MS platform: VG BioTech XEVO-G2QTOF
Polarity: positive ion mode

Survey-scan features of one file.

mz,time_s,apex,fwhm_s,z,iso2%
365.166,752,3.0e2,7,-,-
100.073,752,2.4e2,7,-,-
111.093,752,1.2e2,14,-,-
351.194,753,3.5e2,9,-,-
170.097,753,2.0e2,7,-,-
146.980,754,6.6e2,7,-,-
130.158,754,4.8e2,24,1,-
289.140,754,4.2e2,12,-,-
140.109,754,2.6e2,5,-,-
200.167,754,2.5e2,6,-,-
226.176,754,2.2e2,14,-,-
399.199,754,1.4e2,5,-,-
153.138,755,6.8e2,8,-,-
198.154,755,1.9e2,4,-,-
425.158,755,1.7e2,10,-,-
225.169,755,6.1e2,25,-,-
335.193,755,3.2e2,6,-,-
235.178,755,1.9e2,7,-,-
187.124,755,1.2e2,5,-,-
254.157,756,4.5e2,3,-,-
171.147,756,3.4e2,7,-,-
198.149,756,2.9e2,5,-,-
182.188,756,1.6e2,8,-,-
136.022,756,1.5e2,16,-,-
429.002,756,1.2e2,4,-,-
202.181,756,5.4e2,14,-,-
254.150,756,2.3e2,7,-,-
233.077,756,1.9e2,6,-,-
122.924,756,1.6e2,7,-,-
225.165,757,6.7e2,7,1,-
112.087,757,3.1e2,10,-,-
129.063,757,1.7e2,2,-,-
338.346,757,1.5e2,11,-,-
129.113,757,1.5e2,7,-,-
182.193,757,1.5e2,6,-,-
236.145,758,2.7e2,4,-,-
381.174,758,1.2e2,11,-,-
141.137,758,1.2e2,2,-,-
184.135,759,4.4e2,4,-,-
277.993,759,1.2e2,5,-,-
170.093,759,1.2e2,7,-,-
171.154,759,2.4e2,8,-,-
189.961,760,1.8e2,5,-,-
129.066,760,1.5e2,9,-,-
112.091,762,1.5e2,7,-,-
422.300,762,1.5e2,6,-,-
60.044,762,1.4e2,4,-,-
427.169,762,1.2e2,6,-,-
129.108,763,3.1e2,5,-,-
353.211,763,1.7e2,16,-,-
122.095,763,1.4e2,11,-,-
365.174,764,3.0e2,9,-,-
353.217,764,1.7e2,7,-,-
70.066,765,1.7e2,9,-,-
409.154,765,1.3e2,6,-,-
124.087,766,5.0e2,17,-,-
100.075,766,2.5e2,2,-,-
399.180,766,1.4e2,4,-,-
121.065,766,4.3e2,5,-,-
198.146,766,2.7e2,7,-,-
170.092,766,1.2e2,8,-,-
163.040,767,5.3e2,4,-,-
449.112,767,4.5e2,5,-,-
99.512,767,3.3e2,5,-,-
153.957,767,2.7e2,7,-,-
91.008,767,2.5e2,5,-,-
113.517,767,2.2e2,5,-,-
114.016,770,5.1e2,6,-,-
115.965,770,4.3e2,4,-,-
137.966,770,2.7e2,7,-,-
160.985,770,2.0e2,5,-,-
100.508,770,1.5e2,7,-,-
102.034,770,3.0e2,4,-,-
99.514,770,1.6e2,3,-,-
158.991,770,1.5e2,5,-,-
178.992,771,4.5e2,8,-,-
169.087,771,2.8e2,9,-,-
188.982,771,2.1e2,3,-,-
167.012,771,2.1e2,6,-,-
108.022,771,1.6e2,5,-,-
178.988,771,4.1e2,6,-,-
169.975,771,2.6e2,2,-,-
169.083,771,1.6e2,7,-,-
154.967,772,3.8e2,6,-,-
128.955,772,1.4e2,4,-,-
149.987,772,5.6e2,5,-,-
171.992,772,2.7e2,3,-,-
125.964,772,2.2e2,4,-,-
130.008,772,2.0e2,4,-,-
181.976,772,1.4e2,3,-,-
200.974,772,1.3e2,7,-,-
168.002,773,3.1e2,7,-,-
224.995,773,2.5e2,2,-,-
186.955,773,2.1e2,3,-,-
124.955,773,2.1e2,3,-,-
166.986,773,1.9e2,3,-,-
144.981,773,1.6e2,3,-,-
172.956,773,6.8e2,3,-,-
176.951,773,4.4e2,2,-,-
109.023,773,1.6e2,3,-,-
171.962,773,1.5e2,7,-,-
178.946,773,1.4e2,2,-,-
256.912,774,3.4e2,7,-,-
241.881,774,3.0e2,1,-,-
243.875,774,1.1e2,2,-,-
202.953,774,2.1e2,4,-,-
159.983,774,1.2e2,3,-,-
252.920,774,1.4e2,3,-,-
284.910,775,4.9e2,3,-,-
258.884,775,3.0e2,2,1,-
356.842,775,1.8e2,3,-,-
199.975,775,1.6e2,2,-,-
256.916,775,6.6e2,3,-,-
160.985,775,4.1e2,2,-,-
353.837,775,1.9e2,2,-,-
341.812,775,1.6e2,1,-,-
140.467,775,1.2e2,1,-,-
254.916,775,6.0e2,5,-,-
149.929,775,2.1e2,2,-,-
413.747,775,1.5e2,2,-,-
127.972,775,1.2e2,5,-,-
354.841,775,3.9e2,2,-,-
160.980,775,3.6e2,2,-,-
249.914,776,2.3e2,7,-,-
186.952,776,1.7e2,2,-,-
146.981,776,1.6e2,7,-,-
255.918,776,2.4e2,2,-,-
258.910,776,2.3e2,3,-,-
113.019,776,2.1e2,2,-,-
213.892,776,1.7e2,6,-,-
253.904,776,1.7e2,5,-,-
171.986,776,1.5e2,2,-,-
238.951,776,1.2e2,1,-,-
193.929,776,1.1e2,8,-,-
144.983,776,3.7e2,3,-,-
140.952,776,2.4e2,2,-,-
165.983,776,5.0e2,12,-,-
195.992,776,4.4e2,9,-,-
186.982,776,3.6e2,6,-,-
149.989,776,2.8e2,5,-,-
147.931,776,1.5e2,8,-,-
239.884,776,1.3e2,5,-,-
139.987,777,3.0e2,7,-,-
242.883,777,2.1e2,5,-,-
112.520,777,1.9e2,9,-,-
139.468,777,1.2e2,2,-,-
109.524,777,1.2e2,4,-,-
242.886,777,2.1e2,7,-,-
137.964,777,1.9e2,5,-,-
102.012,777,1.8e2,3,-,-
242.984,777,1.4e2,6,-,-
110.521,779,4.7e2,12,-,-
154.967,779,3.9e2,20,-,-
200.991,779,1.7e2,3,-,-
152.993,780,1.9e2,8,-,-
109.521,780,1.7e2,7,-,-
97.513,780,1.2e2,6,-,-
109.021,780,3.4e2,7,-,-
158.005,780,2.0e2,7,-,-
111.525,780,1.5e2,9,-,-
190.957,780,1.4e2,5,-,-
99.513,780,1.3e2,5,-,-
115.963,780,1.3e2,11,-,-
98.511,781,6.2e2,8,-,-
183.983,781,3.2e2,11,-,-
144.980,781,2.8e2,8,-,-
142.964,781,1.9e2,3,-,-
90.009,781,1.7e2,9,-,-
169.967,782,5.6e2,11,-,-
202.952,782,4.0e2,8,-,-
98.514,782,2.6e2,11,-,-
147.971,783,2.2e2,5,-,-
140.952,783,2.0e2,8,-,-
158.993,783,1.4e2,8,-,-
138.995,783,1.2e2,7,-,-
140.995,783,2.3e2,6,-,-
137.990,783,1.2e2,9,-,-
111.985,784,2.4e2,10,-,-
149.985,784,2.1e2,4,-,-
137.986,784,1.6e2,8,-,-
170.468,784,1.2e2,7,-,-
137.963,784,1.1e2,5,-,-
234.944,785,2.5e2,10,-,-
172.993,785,1.8e2,8,-,-
219.928,785,1.6e2,9,-,-
200.993,785,1.1e2,6,-,-
199.987,787,4.3e2,11,-,-
142.991,787,1.2e2,16,-,-
131.968,788,1.7e2,8,-,-
112.958,788,1.3e2,9,-,-
156.966,788,4.6e2,7,-,-
109.024,788,1.9e2,6,-,-
170.968,789,1.2e2,7,-,-
169.963,789,3.5e2,4,-,-
275.886,789,1.4e2,3,-,-
184.961,789,1.4e2,10,-,-
193.925,790,1.1e2,9,-,-
183.991,791,1.8e2,6,-,-
168.000,791,1.2e2,14,-,-
147.972,791,1.2e2,9,-,-
